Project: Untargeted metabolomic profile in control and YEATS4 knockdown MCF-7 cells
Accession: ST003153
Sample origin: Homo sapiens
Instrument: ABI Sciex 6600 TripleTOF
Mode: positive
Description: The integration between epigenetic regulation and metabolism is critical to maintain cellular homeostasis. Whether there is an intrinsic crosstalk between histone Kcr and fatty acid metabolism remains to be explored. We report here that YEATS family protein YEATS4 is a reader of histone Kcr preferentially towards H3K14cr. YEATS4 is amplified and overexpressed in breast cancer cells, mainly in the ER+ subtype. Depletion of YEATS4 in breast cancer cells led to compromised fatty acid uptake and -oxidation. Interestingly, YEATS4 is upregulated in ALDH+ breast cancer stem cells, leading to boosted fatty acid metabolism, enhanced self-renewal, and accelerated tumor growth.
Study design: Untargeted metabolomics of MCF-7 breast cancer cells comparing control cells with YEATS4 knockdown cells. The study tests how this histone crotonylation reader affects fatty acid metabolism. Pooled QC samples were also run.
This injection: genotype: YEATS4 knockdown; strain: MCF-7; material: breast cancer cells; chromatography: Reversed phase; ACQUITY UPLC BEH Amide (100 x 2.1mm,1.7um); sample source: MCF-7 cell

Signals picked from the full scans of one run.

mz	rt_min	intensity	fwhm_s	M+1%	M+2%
342.314	2.06	1.6e3	7	-	-
860.652	2.07	1.0e4	4	54	-
828.586	2.07	7.0e3	4	49	-
861.654	2.07	5.5e3	7	-	-
820.621	2.07	4.8e3	4	46	-
818.604	2.07	4.2e3	3	60	-
822.633	2.07	3.8e3	5	51	-
848.653	2.07	2.6e3	4	58	-
452.239	2.07	2.4e3	9	35	-
842.604	2.07	1.9e3	5	44	-
846.577	2.07	1.9e3	3	-	-
794.603	2.08	1.4e4	5	43	-
796.616	2.08	8.3e3	3	46	-
826.569	2.08	2.8e3	4	49	-
313.166	2.08	1.9e3	6	-	-
139.102	2.08	1.7e3	7	-	-
284.305	2.08	1.7e3	9	-	-
318.313	2.09	1.5e4	5	20	-
792.586	2.09	1.1e4	5	46	-
802.570	2.09	9.7e3	3	45	-
814.665	2.11	3.4e3	4	49	-
245.203	2.11	3.1e3	3	-	-
790.570	2.12	1.5e4	3	54	-
650.466	2.12	3.7e3	10	40	-
282.130	2.12	3.4e3	4	-	-
198.192	2.12	2.7e3	11	-	-
777.562	2.12	2.4e3	4	-	-
824.590	2.12	2.3e3	3	50	-
799.640	2.12	2.0e3	4	-	-
770.600	2.13	1.3e4	3	50	-
298.358	2.13	2.4e3	6	27	-
625.543	2.13	2.2e3	4	52	-
796.557	2.14	7.4e3	3	42	-
722.564	2.14	5.0e3	12	46	16
756.264	2.14	2.9e3	3	39	-
200.244	2.14	1.8e3	3	-	-
398.778	2.14	1.8e3	3	-	-
160.081	2.15	2.8e3	6	-	-
597.510	2.15	2.3e3	4	45	-
652.441	2.15	2.1e3	8	35	-
84.082	2.15	1.9e3	6	-	-
177.108	2.15	1.9e3	8	-	-
829.602	2.15	1.7e3	4	-	-
736.522	2.16	1.1e4	4	47	-
648.450	2.16	3.2e3	8	36	-
730.338	2.16	3.1e3	6	-	-
212.127	2.16	3.0e3	9	-	-
770.539	2.17	9.9e3	2	-	-
769.530	2.17	4.2e3	2	-	-
730.326	2.17	3.7e3	3	-	-
751.051	2.17	2.5e3	4	146	-
729.322	2.17	2.2e3	4	-	-
1116.345	2.17	1.8e3	4	-	-
385.768	2.17	1.6e3	5	-	-
263.094	2.18	1.1e4	13	21	-
132.085	2.18	3.3e3	7	17	-
738.044	2.18	2.0e3	3	-	-
839.549	2.18	1.6e3	8	-	-
532.461	2.18	1.6e3	6	-	-
211.126	2.19	1.5e4	7	-	-
712.519	2.19	4.0e3	6	55	-
256.309	2.19	3.9e3	9	16	-
184.079	2.19	3.1e3	6	-	-
371.752	2.19	2.5e3	2	-	-
714.536	2.20	1.2e4	3	51	-
743.516	2.20	8.4e3	2	-	-
724.522	2.20	4.2e3	3	52	-
575.524	2.20	3.4e3	4	-	-
811.519	2.20	3.1e3	3	-	-
576.529	2.20	2.3e3	3	-	-
510.472	2.21	3.8e3	6	47	-
622.434	2.21	2.8e3	6	-	-
309.139	2.21	2.6e3	7	-	-
530.441	2.21	2.4e3	5	45	-
176.096	2.21	1.8e3	17	-	-
162.071	2.21	1.7e3	21	-	-
399.368	2.21	1.6e3	6	-	-
186.228	2.22	5.8e3	4	-	-
698.506	2.22	4.1e3	4	44	-
674.502	2.22	2.6e3	4	-	-
180.095	2.22	1.6e3	4	-	-
664.518	2.23	5.5e3	4	46	-
328.224	2.23	4.6e3	19	22	-
100.078	2.23	3.5e3	18	-	-
710.503	2.23	3.3e3	6	46	-
547.494	2.23	2.9e3	4	36	-
504.420	2.23	2.7e3	6	-	-
790.592	2.23	2.2e3	3	49	-
118.068	2.23	2.2e3	8	-	-
696.465	2.23	1.8e3	7	39	-
505.428	2.23	1.7e3	6	-	-
175.092	2.24	8.6e3	43	-	-
385.288	2.24	7.5e3	4	23	-
236.087	2.24	5.3e3	7	14	-
235.128	2.24	5.1e3	6	-	-
557.310	2.24	3.9e3	6	36	-
504.426	2.24	3.2e3	8	-	-
579.291	2.24	3.0e3	3	31	-
482.440	2.24	2.9e3	7	38	-
83.062	2.24	2.6e3	4	-	-
204.094	2.24	2.4e3	5	-	-
650.502	2.25	1.0e4	3	37	10
662.502	2.25	5.2e3	3	-	-
146.064	2.25	2.9e3	16	-	-
273.102	2.25	2.2e3	5	-	-
166.092	2.25	2.0e3	10	-	-
502.409	2.27	1.0e4	6	31	-
244.273	2.27	5.9e3	4	16	-
281.109	2.27	2.9e3	15	-	-
130.069	2.28	1.6e4	43	-	-
127.054	2.28	2.3e3	5	-	-
798.592	2.28	1.6e3	7	56	-
218.100	2.29	9.9e3	18	-	-
208.053	2.29	5.3e3	6	12	-
74.062	2.29	5.0e3	42	-	-
472.362	2.29	4.3e3	5	25	-
807.670	2.29	1.8e3	11	-	-
147.060	2.29	1.6e3	4	-	-
454.407	2.30	9.4e3	6	31	-
776.612	2.30	6.4e3	4	42	19
774.598	2.30	3.2e3	6	48	-
493.313	2.30	2.4e3	5	30	-
137.050	2.31	1.1e4	4	7	-
533.306	2.31	7.2e3	4	25	-
511.324	2.31	5.1e3	4	31	-
305.097	2.31	3.4e3	5	14	-
493.309	2.31	2.3e3	7	31	-
112.054	2.31	2.0e3	14	-	-
474.376	2.31	1.8e3	6	-	-
549.279	2.31	1.7e3	4	-	-
450.377	2.33	2.6e3	10	39	-
440.390	2.33	2.3e3	7	31	-
524.356	2.33	1.9e3	8	29	-
257.268	2.33	1.7e3	3	-	-
748.582	2.34	8.2e3	4	40	-
448.360	2.34	6.7e3	6	29	-
157.081	2.34	4.5e3	20	-	-
369.175	2.34	3.4e3	6	25	14
750.595	2.34	3.1e3	6	40	-
676.483	2.34	3.0e3	4	-	-
450.373	2.34	2.4e3	10	43	-
113.049	2.34	2.2e3	16	-	-
337.287	2.34	1.8e3	4	19	-
186.228	2.35	3.0e3	3	-	-
464.404	2.35	2.4e3	12	33	-
237.205	2.35	2.4e3	17	-	-
221.100	2.35	2.3e3	15	22	-
210.193	2.35	2.0e3	6	-	-
314.191	2.35	1.8e3	6	-	-
313.286	2.36	3.3e3	4	-	-
82.054	2.36	2.5e3	21	-	-
301.152	2.36	2.0e3	18	-	-
290.280	2.36	1.9e3	10	-	-
369.362	2.36	1.6e3	4	30	-
311.270	2.38	5.5e3	3	23	-
650.466	2.38	4.3e3	4	31	12
833.687	2.38	2.7e3	6	61	-
505.274	2.38	2.2e3	4	-	-
805.654	2.38	1.9e3	8	64	-
265.013	2.38	1.8e3	10	-	-
212.172	2.38	1.8e3	9	-	-
268.114	2.38	1.7e3	18	-	-
414.374	2.39	1.1e4	6	25	5
359.251	2.39	4.2e3	4	23	-
722.564	2.39	3.2e3	4	-	-
648.449	2.39	2.5e3	4	40	-
529.379	2.40	9.8e3	5	-	-
424.358	2.40	5.9e3	6	25	-
412.359	2.40	4.9e3	6	25	-
539.298	2.40	3.3e3	3	32	-
557.308	2.40	2.8e3	3	-	-
579.294	2.40	2.4e3	3	-	-
138.059	2.40	1.7e3	5	-	-
490.421	2.40	1.7e3	5	26	-
167.087	2.41	6.8e3	28	-	-
284.109	2.41	6.4e3	14	-	-
193.114	2.41	5.3e3	7	12	-
158.065	2.41	4.0e3	18	-	-
343.309	2.41	4.0e3	5	24	-
239.097	2.41	1.8e3	14	-	-
510.472	2.41	1.8e3	4	-	-
452.239	2.43	2.9e3	3	-	-
250.997	2.43	1.9e3	17	-	-
622.433	2.43	1.8e3	5	38	-
705.619	2.44	9.9e3	6	-	-
145.080	2.44	9.9e3	25	-	-
462.388	2.44	6.2e3	8	31	-
313.166	2.44	2.2e3	3	-	-
504.426	2.44	1.8e3	3	-	-
110.075	2.45	6.2e3	8	-	-
493.310	2.45	3.6e3	4	-	-
533.305	2.45	3.6e3	3	30	-
511.323	2.45	3.4e3	3	-	-
339.302	2.45	2.4e3	3	-	-
501.347	2.45	2.1e3	5	-	-
482.440	2.45	1.9e3	4	-	-
386.341	2.46	9.6e3	6	32	-
98.978	2.46	7.6e3	17	-	-
502.410	2.46	6.5e3	4	42	-
238.116	2.46	3.4e3	11	-	-
84.046	2.46	2.5e3	25	-	-
280.174	2.46	2.3e3	29	-	-
166.077	2.47	9.7e3	5	-	-
677.586	2.47	6.8e3	6	43	-
386.057	2.47	6.5e3	5	-	-
536.429	2.47	2.2e3	14	-	-
170.098	2.48	1.2e4	6	-	-
158.049	2.48	8.0e3	4	-	-
454.405	2.48	6.0e3	3	-	-
529.378	2.48	5.2e3	3	-	-
94.042	2.48	3.6e3	6	-	-
282.082	2.48	2.4e3	3	-	-
450.385	2.48	2.3e3	3	-	-
474.375	2.48	1.6e3	3	-	-
109.054	2.49	1.5e4	5	-	-
135.655	2.49	9.8e3	6	-	-
448.370	2.49	4.4e3	7	25	-
217.115	2.49	3.7e3	27	-	-
92.027	2.49	3.0e3	5	-	-
329.018	2.49	2.3e3	57	-	-
140.006	2.49	2.3e3	16	-	-
475.342	2.49	1.9e3	4	-	-
394.322	2.49	1.8e3	5	-	-
798.542	2.49	1.8e3	8	-	-
182.196	2.49	1.7e3	9	-	-
260.268	2.49	1.6e3	5	-	-
729.621	2.50	3.7e3	6	-	-
309.138	2.50	2.9e3	11	-	-
345.148	2.50	2.4e3	8	-	-
521.116	2.50	2.3e3	4	-	-
537.432	2.50	1.7e3	4	-	-
392.308	2.52	7.2e3	6	28	-
509.402	2.52	6.0e3	9	-	-
741.565	2.52	4.8e3	4	62	-
297.148	2.52	3.1e3	11	-	-
783.552	2.52	1.6e3	5	-	-
453.362	2.53	5.1e3	7	-	-
472.312	2.53	4.1e3	3	-	-
755.571	2.53	3.3e3	4	-	-
512.338	2.53	1.7e3	5	-	-
271.127	2.54	6.7e3	6	-	-
530.380	2.54	6.0e3	4	46	-
430.321	2.54	5.8e3	3	30	-
457.340	2.54	5.5e3	4	-	-
739.553	2.54	5.3e3	4	59	-
711.571	2.54	4.7e3	3	-	-
174.155	2.54	3.9e3	3	-	-
528.364	2.54	3.5e3	3	-	-
533.132	2.54	2.7e3	5	-	-
444.338	2.54	2.6e3	3	-	-
140.086	2.54	2.5e3	7	-	-
565.090	2.54	2.3e3	4	-	-
695.537	2.54	2.1e3	4	-	-
770.540	2.54	2.1e3	6	-	-
302.317	2.54	2.0e3	5	-	-
501.238	2.54	1.9e3	4	-	-
753.553	2.54	1.5e3	4	-	-
697.554	2.55	1.3e4	3	38	-
414.372	2.55	9.4e3	3	22	-
370.310	2.55	7.6e3	6	-	-
267.070	2.55	6.9e3	6	-	-
527.115	2.55	6.0e3	4	33	-
563.093	2.55	5.8e3	3	-	-
319.014	2.55	5.2e3	5	17	55
192.108	2.55	2.8e3	11	-	-
347.015	2.55	1.9e3	6	-	-
808.617	2.55	1.9e3	5	-	-
422.356	2.56	1.2e4	4	27	33
506.379	2.56	1.2e4	4	29	-
494.380	2.56	9.3e3	4	30	-
432.340	2.56	7.4e3	6	28	-
317.202	2.56	6.0e3	5	-	-
343.307	2.56	5.8e3	4	-	-
297.152	2.56	4.1e3	6	-	-
328.225	2.56	4.1e3	7	-	-
412.359	2.56	4.1e3	4	-	-
585.076	2.56	4.0e3	3	-	-
771.194	2.56	4.0e3	4	-	-
325.030	2.56	3.7e3	4	-	-
289.053	2.56	3.6e3	3	20	-
833.687	2.56	3.6e3	3	59	-
420.339	2.56	3.6e3	6	21	-
298.106	2.56	3.2e3	5	-	-
341.004	2.56	2.8e3	4	-	-
376.972	2.56	2.6e3	4	-	-
169.139	2.56	2.6e3	28	-	-
318.205	2.56	2.5e3	3	-	-
425.365	2.56	2.4e3	3	-	-
490.419	2.56	2.4e3	4	-	-
310.216	2.56	2.4e3	8	-	-
479.255	2.56	2.2e3	4	-	-
687.575	2.56	2.2e3	6	-	-
689.588	2.57	1.2e4	3	41	13
133.053	2.57	5.8e3	4	-	-
366.292	2.57	4.6e3	4	32	19
96.010	2.57	3.8e3	4	-	-
805.659	2.57	3.5e3	2	-	-
221.101	2.57	2.7e3	4	-	-
746.603	2.57	2.6e3	4	45	-
406.325	2.57	2.6e3	5	-	-
70.030	2.57	1.8e3	4	-	-
371.051	2.57	1.7e3	3	-	-
787.644	2.57	1.6e3	9	-	-
673.557	2.58	1.3e4	4	44	-
487.125	2.58	4.3e3	4	-	-
632.491	2.58	3.9e3	4	42	-
661.554	2.58	3.3e3	3	66	-
634.506	2.58	3.3e3	4	48	-
497.152	2.58	2.7e3	2	-	-
718.568	2.58	2.5e3	6	-	-
388.242	2.58	2.3e3	4	-	-
208.053	2.58	2.0e3	5	-	-
147.085	2.58	1.6e3	18	-	-
74.933	2.58	1.6e3	7	-	-
257.123	2.59	1.3e4	4	15	-
568.363	2.59	8.0e3	4	36	-
654.477	2.59	4.1e3	4	36	-
570.375	2.59	3.5e3	3	41	-
478.348	2.59	3.1e3	4	-	-
647.538	2.59	2.9e3	3	56	-
630.474	2.59	2.8e3	4	33	-
734.598	2.59	2.4e3	6	-	-
656.490	2.59	2.1e3	5	44	30
210.191	2.59	1.8e3	4	-	-
652.460	2.59	1.7e3	6	43	-
220.115	2.59	1.7e3	32	-	-
315.186	2.59	1.5e3	6	-	-
266.098	2.60	9.2e3	16	-	-
462.387	2.60	7.2e3	4	34	-
386.342	2.60	7.0e3	3	25	-
606.474	2.60	5.4e3	5	38	15
628.459	2.60	4.9e3	6	-	-
604.459	2.60	1.6e3	6	47	-
466.347	2.61	1.5e4	6	33	-
353.200	2.61	5.8e3	3	-	-
448.371	2.61	3.2e3	4	31	-
520.182	2.61	2.3e3	3	-	-
170.098	2.61	2.2e3	7	-	-
394.325	2.61	2.0e3	6	-	-
273.094	2.62	1.6e4	4	16	-
544.362	2.62	1.4e4	6	-	-
372.093	2.62	1.3e4	5	-	-
272.110	2.62	7.6e3	4	-	-
181.016	2.63	1.1e4	4	11	-
344.293	2.63	8.1e3	3	-	-
94.043	2.63	6.9e3	3	-	-
86.073	2.63	5.8e3	6	-	-
136.637	2.63	5.7e3	4	-	-
120.023	2.63	5.3e3	4	-	-
196.991	2.63	2.4e3	4	-	-
629.461	2.63	2.2e3	6	-	-
175.007	2.64	1.6e4	5	-	-
626.444	2.64	5.8e3	8	-	-
456.342	2.64	4.4e3	3	37	-
196.185	2.64	3.2e3	3	-	-
347.020	2.64	2.7e3	3	-	-
602.321	2.64	1.8e3	4	-	-
227.132	2.65	1.1e4	3	-	-
392.308	2.65	3.3e3	3	-	-
579.448	2.65	2.5e3	4	-	-
930.591	2.65	2.2e3	7	-	-
342.042	2.65	2.0e3	4	-	-
177.007	2.65	2.0e3	4	-	-
317.064	2.65	2.0e3	4	-	-
648.427	2.65	1.6e3	3	-	-
600.422	2.66	5.6e3	4	29	-
422.358	2.66	5.2e3	4	-	-
381.179	2.66	3.8e3	4	-	-
101.063	2.66	3.5e3	3	-	-
100.937	2.66	3.1e3	9	-	-
478.084	2.66	3.0e3	4	-	-
423.361	2.66	2.5e3	3	-	-
658.093	2.66	2.4e3	3	-	-
584.251	2.66	2.0e3	4	-	-
662.090	2.66	2.0e3	5	-	-
759.258	2.66	1.6e3	3	75	-
380.307	2.66	1.6e3	4	-	-
701.589	2.67	1.6e4	3	42	-
725.585	2.67	1.1e4	3	51	-
723.574	2.67	8.4e3	2	38	-
370.308	2.67	4.9e3	4	-	-
578.440	2.67	4.0e3	5	-	-
453.334	2.67	3.6e3	4	-	-
600.428	2.67	3.2e3	6	49	-
113.727	2.67	3.0e3	4	-	-
689.588	2.67	2.8e3	4	-	-
290.099	2.67	2.7e3	6	-	-
511.376	2.67	2.5e3	3	-	-
741.562	2.67	2.5e3	3	-	-
742.570	2.67	2.0e3	5	-	-
293.119	2.67	2.0e3	4	-	-
402.927	2.67	2.0e3	6	-	-
739.557	2.67	2.0e3	4	-	-
176.010	2.67	1.6e3	5	-	-
755.569	2.67	1.6e3	5	-	-
424.231	2.67	1.6e3	6	-	-
383.163	2.67	1.6e3	6	-	-
543.345	2.67	1.6e3	7	-	-
547.376	2.67	1.6e3	4	-	-
727.604	2.67	1.6e3	7	-	-
